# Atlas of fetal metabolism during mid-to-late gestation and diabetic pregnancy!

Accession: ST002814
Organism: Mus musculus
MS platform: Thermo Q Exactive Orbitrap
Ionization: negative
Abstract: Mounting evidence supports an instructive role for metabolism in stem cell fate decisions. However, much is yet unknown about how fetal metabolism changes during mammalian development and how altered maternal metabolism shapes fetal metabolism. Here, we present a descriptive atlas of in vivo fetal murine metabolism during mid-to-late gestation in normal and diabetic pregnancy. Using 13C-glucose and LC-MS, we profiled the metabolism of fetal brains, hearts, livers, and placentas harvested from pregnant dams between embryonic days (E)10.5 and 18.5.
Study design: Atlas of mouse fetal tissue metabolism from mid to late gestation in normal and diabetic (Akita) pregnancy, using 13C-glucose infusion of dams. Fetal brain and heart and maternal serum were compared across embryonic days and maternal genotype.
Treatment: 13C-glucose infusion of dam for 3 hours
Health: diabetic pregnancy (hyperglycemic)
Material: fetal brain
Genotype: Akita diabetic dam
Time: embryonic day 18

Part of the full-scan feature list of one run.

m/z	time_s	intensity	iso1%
294.910	1054	3.9e4	-
200.940	1054	1.5e4	-
118.007	1054	1.3e4	-
138.981	1054	1.1e4	-
323.872	1054	8.9e3	-
440.005	1054	8.6e3	-
180.956	1058	1.2e5	14
276.900	1058	2.1e4	-
258.947	1058	1.6e4	-
460.840	1058	1.5e4	-
260.922	1058	1.5e4	-
194.963	1058	1.4e4	-
320.889	1058	1.1e4	-
304.919	1058	1.0e4	-
231.914	1058	9.6e3	-
299.886	1058	7.9e3	-
222.914	1061	1.0e5	-
272.017	1061	3.0e4	-
248.926	1061	1.8e4	-
206.936	1061	1.7e4	-
316.043	1061	1.4e4	-
355.876	1061	1.2e4	-
135.028	1061	7.9e3	-
234.943	1065	4.9e4	-
316.892	1065	2.2e4	-
296.881	1065	1.5e4	-
247.929	1065	1.5e4	-
382.863	1065	1.3e4	-
227.914	1065	1.2e4	-
182.946	1065	1.2e4	-
229.949	1065	1.1e4	-
344.851	1065	9.4e3	-
442.829	1065	8.9e3	-
294.922	1065	8.3e3	-
290.028	1068	4.3e4	-
189.957	1068	2.0e4	-
247.911	1068	1.7e4	-
355.999	1068	1.3e4	-
282.904	1068	1.1e4	-
120.995	1068	9.4e3	-
412.846	1068	8.9e3	-
271.907	1068	8.4e3	-
312.010	1072	7.1e4	-
306.896	1072	2.7e4	-
288.894	1072	1.6e4	-
342.871	1072	1.6e4	-
298.939	1072	1.4e4	-
234.956	1072	1.1e4	-
295.921	1072	1.0e4	-
429.835	1072	9.3e3	-
200.956	1075	1.3e5	-
246.928	1075	1.1e5	-
244.904	1075	7.6e4	-
377.981	1075	5.1e4	-
224.914	1075	4.4e4	-
262.907	1075	4.3e4	-
300.915	1075	4.0e4	-
448.835	1075	2.2e4	-
288.885	1075	2.2e4	-
426.853	1075	2.1e4	-
368.867	1075	1.5e4	-
482.823	1075	1.4e4	-
406.879	1075	1.3e4	-
461.963	1075	1.1e4	-
163.060	1075	1.1e4	-
422.007	1075	8.2e3	-
266.928	1079	1.2e5	-
312.900	1079	6.4e4	34
328.877	1079	6.3e4	-
394.848	1079	5.3e4	-
352.892	1079	4.2e4	-
418.864	1079	4.1e4	-
264.907	1079	3.4e4	-
370.871	1079	3.1e4	-
500.811	1079	2.4e4	-
417.973	1079	2.4e4	-
371.868	1079	2.1e4	-
286.921	1079	2.0e4	-
388.863	1079	2.0e4	-
330.879	1079	1.8e4	-
483.944	1079	1.7e4	-
300.893	1079	1.6e4	-
386.860	1079	1.0e4	-
303.901	1082	6.6e4	-
291.894	1082	6.3e4	-
332.899	1082	6.2e4	-
306.920	1082	5.5e4	-
250.919	1082	5.0e4	-
434.840	1082	3.7e4	-
283.905	1082	3.3e4	-
378.871	1082	2.9e4	-
239.928	1082	2.5e4	-
338.883	1082	2.5e4	-
436.842	1082	2.4e4	-
292.909	1082	2.2e4	-
432.855	1082	2.0e4	-
330.895	1082	1.9e4	-
606.777	1082	1.8e4	-
611.953	1082	1.5e4	-
240.948	1082	1.3e4	-
238.912	1082	1.2e4	-
372.891	1085	8.5e4	-
356.883	1085	7.8e4	-
336.887	1085	6.9e4	29
389.868	1085	5.9e4	-
311.890	1085	5.9e4	-
438.863	1085	5.6e4	-
364.871	1085	5.3e4	-
344.875	1085	5.0e4	-
478.855	1085	4.7e4	-
373.883	1085	4.1e4	-
524.827	1085	2.4e4	-
258.908	1085	1.8e4	-
184.951	1085	1.8e4	-
412.884	1085	1.5e4	-
589.908	1085	1.5e4	-
304.900	1085	1.4e4	-
379.872	1085	1.3e4	-
115.050	1085	1.0e4	-
495.832	1089	6.5e4	-
450.839	1089	6.2e4	-
366.883	1089	6.1e4	-
397.857	1089	6.1e4	-
462.847	1089	6.0e4	-
409.865	1089	5.9e4	37
442.850	1089	5.7e4	-
515.828	1089	5.7e4	-
505.831	1089	5.6e4	-
548.813	1089	5.4e4	-
417.853	1089	5.2e4	-
419.864	1089	5.0e4	-
503.821	1089	5.0e4	-
333.897	1089	4.9e4	-
538.817	1089	4.6e4	-
399.868	1089	4.2e4	-
386.879	1089	3.8e4	-
556.802	1089	3.8e4	-
485.836	1089	3.7e4	-
523.817	1089	3.4e4	-
101.979	1089	2.9e4	-
470.834	1089	2.8e4	-
580.809	1089	2.7e4	-
439.860	1089	2.7e4	-
384.874	1089	2.6e4	-
621.790	1089	2.4e4	-
210.079	1089	2.0e4	-
735.744	1089	2.0e4	71
484.848	1092	1.1e5	-
453.848	1092	8.0e4	-
368.382	1092	6.3e4	72
182.954	1092	6.3e4	-
452.850	1092	4.3e4	-
558.813	1092	4.3e4	-
560.313	1092	4.0e4	57
568.810	1092	4.0e4	-
664.777	1092	3.5e4	-
644.782	1092	3.5e4	-
682.764	1092	3.2e4	-
611.795	1092	3.1e4	-
591.799	1092	2.5e4	-
788.731	1092	2.4e4	-
576.799	1092	2.4e4	-
588.792	1092	2.2e4	-
184.953	1092	2.0e4	-
685.770	1096	1.9e5	15
654.783	1096	1.3e5	-
526.825	1096	9.0e4	-
908.702	1096	8.7e4	-
601.800	1096	7.4e4	-
100.957	1096	6.8e4	-
343.894	1096	4.7e4	-
613.295	1096	4.1e4	-
643.793	1096	3.2e4	-
633.291	1096	2.3e4	-
864.709	1096	2.0e4	-
578.810	1096	2.0e4	-
100.039	1096	1.6e4	-
546.822	1099	2.0e5	-
632.788	1099	1.6e5	18
738.752	1099	1.3e5	35
277.923	1099	1.2e5	-
771.739	1099	1.2e5	26
134.984	1099	1.0e5	-
791.735	1099	9.6e4	-
100.995	1099	9.3e4	-
707.764	1099	9.2e4	-
100.987	1099	8.5e4	-
877.703	1099	8.0e4	-
802.736	1099	7.6e4	-
844.717	1099	7.6e4	-
348.385	1099	7.5e4	-
314.898	1099	7.4e4	-
237.931	1099	7.3e4	-
696.772	1099	6.8e4	-
683.435	1099	6.7e4	-
760.746	1099	6.2e4	-
897.700	1099	5.9e4	-
754.078	1099	5.9e4	-
652.786	1099	5.8e4	-
789.399	1099	5.6e4	-
860.042	1099	5.4e4	-
866.710	1099	5.2e4	-
124.000	1099	5.2e4	-
732.087	1099	5.1e4	-
983.667	1099	4.8e4	-
813.728	1099	4.8e4	-
666.277	1099	4.5e4	95
855.721	1099	4.5e4	-
356.902	1099	4.2e4	-
767.409	1099	4.2e4	-
590.811	1099	4.2e4	-
749.757	1099	4.0e4	-
686.273	1099	3.9e4	72
178.974	1099	3.9e4	-
580.308	1099	3.8e4	-
122.969	1099	3.8e4	-
253.926	1099	3.3e4	-
852.710	1099	3.2e4	-
772.240	1099	3.1e4	96
789.733	1099	3.1e4	-
739.255	1099	2.9e4	-
683.767	1099	2.8e4	-
970.674	1099	2.8e4	-
228.956	1099	2.7e4	-
800.722	1099	2.7e4	-
472.847	1099	2.5e4	-
674.772	1099	2.5e4	-
295.404	1099	2.5e4	-
122.952	1099	2.5e4	-
440.883	1099	2.4e4	-
164.976	1099	2.4e4	-
704.761	1099	2.4e4	-
825.223	1099	2.4e4	-
919.690	1099	2.3e4	-
767.740	1099	2.1e4	-
449.858	1099	2.1e4	-
91.637	1099	2.0e4	-
99.005	1099	2.0e4	-
399.882	1099	1.8e4	-
79.863	1099	1.8e4	-
697.764	1099	1.8e4	-
145.982	1103	1.7e5	-
96.987	1103	1.7e5	-
100.000	1103	1.3e5	-
401.367	1103	1.0e5	-
268.923	1103	7.9e4	-
378.884	1103	7.3e4	-
147.961	1103	5.4e4	-
187.954	1103	4.6e4	-
246.941	1103	4.4e4	-
719.258	1103	4.1e4	87
758.747	1103	3.8e4	-
873.375	1103	3.7e4	-
143.031	1103	3.3e4	-
838.052	1103	3.0e4	-
84.989	1103	3.0e4	-
99.042	1103	2.3e4	-
293.918	1103	2.1e4	-
246.960	1103	1.8e4	-
142.994	1103	1.6e4	-
101.011	1106	7.7e4	-
100.972	1106	7.0e4	-
182.987	1106	7.0e4	-
746.744	1106	6.8e4	-
693.757	1106	6.8e4	37
662.770	1106	5.7e4	-
726.744	1106	5.6e4	-
122.961	1106	4.7e4	-
165.972	1106	4.5e4	-
609.786	1106	4.3e4	-
82.973	1106	4.2e4	-
123.002	1106	4.0e4	-
81.989	1106	3.7e4	-
100.957	1106	3.7e4	-
885.688	1106	3.4e4	-
724.081	1106	3.3e4	-
715.750	1106	3.2e4	-
768.734	1106	3.0e4	-
757.742	1106	2.5e4	-
100.977	1106	2.5e4	-
905.689	1106	2.5e4	-
359.889	1106	2.0e4	-
204.969	1106	1.7e4	-
874.695	1106	1.7e4	-
375.867	1110	1.7e5	-
840.695	1110	1.2e5	-
620.780	1110	1.0e5	-
734.731	1110	1.0e5	-
100.995	1110	8.4e4	-
673.762	1110	8.4e4	-
587.793	1110	7.9e4	-
100.981	1110	6.9e4	-
567.798	1110	6.9e4	-
799.721	1110	5.5e4	-
640.775	1110	5.2e4	-
160.963	1110	4.2e4	-
100.970	1110	3.6e4	-
100.991	1110	2.7e4	-
513.819	1110	2.4e4	-
456.832	1113	1.8e5	-
628.767	1113	1.7e5	-
522.803	1113	1.6e5	-
562.795	1113	8.7e4	-
500.822	1113	5.3e4	-
288.894	1117	1.3e5	-
538.777	1117	1.2e5	-
246.902	1117	4.4e4	-
151.038	1117	1.4e4	-
570.724	1120	7.8e4	-
187.933	1120	7.1e4	-
178.932	1120	6.8e4	-
328.848	1120	5.1e4	-
116.951	1120	4.4e4	-
266.912	1120	2.3e4	-
99.043	1120	1.7e4	-
464.761	1124	1.8e5	-
304.868	1124	1.7e5	-
382.816	1124	1.7e5	-
262.876	1124	7.8e4	-
548.743	1124	6.9e4	-
564.717	1124	6.7e4	-
426.805	1124	5.5e4	-
664.672	1124	3.7e4	-
269.879	1124	3.0e4	-
306.866	1124	2.6e4	-
444.777	1124	2.5e4	-
185.116	1124	1.1e4	-
116.971	1127	1.4e5	-
398.790	1127	1.4e5	-
116.991	1127	1.2e5	-
442.779	1127	8.7e4	-
161.956	1127	7.9e4	-
404.823	1127	7.6e4	-
344.821	1127	6.7e4	-
244.930	1127	6.0e4	-
504.779	1127	5.0e4	-
72.975	1127	4.6e4	-
183.028	1127	4.5e4	-
216.929	1127	4.2e4	-
602.672	1127	4.1e4	-
400.787	1127	4.1e4	-
642.691	1127	3.4e4	-
520.726	1127	3.3e4	-
182.996	1127	3.0e4	-
138.957	1127	2.8e4	-
536.700	1127	2.5e4	-
360.834	1127	2.4e4	-
566.715	1127	2.0e4	-
480.735	1130	1.5e5	-
580.691	1130	6.8e4	-
160.940	1130	6.3e4	-
482.733	1130	5.7e4	-
160.924	1130	5.2e4	-
634.619	1130	4.5e4	-
618.646	1130	4.0e4	-
542.735	1130	4.0e4	-
718.601	1130	3.3e4	-
550.721	1130	3.1e4	-
406.822	1130	2.6e4	-
620.644	1130	1.8e4	-
501.742	1130	1.7e4	-
139.956	1130	1.7e4	-
163.935	1130	1.7e4	-
458.753	1134	1.7e5	-
414.764	1134	1.5e5	-
496.709	1134	1.4e5	-
116.954	1134	1.3e5	-
238.896	1134	1.0e5	-
558.709	1134	8.8e4	-
285.852	1134	7.2e4	-
266.009	1134	6.9e4	-
460.752	1134	6.5e4	-
72.961	1134	6.1e4	-
416.762	1134	5.5e4	-
620.709	1134	5.5e4	-
203.907	1134	5.1e4	-
196.924	1134	4.8e4	-
119.000	1134	4.3e4	-
598.663	1134	4.3e4	-
376.808	1134	4.2e4	-
284.884	1134	4.2e4	-
179.909	1134	4.0e4	-
582.688	1134	3.4e4	-
182.909	1134	3.4e4	-
115.015	1134	3.4e4	-
698.618	1134	3.0e4	-
160.893	1134	2.9e4	-
734.575	1134	2.8e4	-
198.896	1134	2.7e4	-
680.646	1134	2.7e4	-
341.818	1134	2.5e4	-
622.707	1134	2.5e4	-
796.576	1134	2.4e4	-
160.975	1134	2.2e4	-
440.768	1134	2.2e4	-
95.974	1134	2.1e4	-
180.950	1134	1.8e4	-
154.934	1134	1.8e4	-
200.935	1134	1.7e4	-
177.930	1137	1.8e5	-
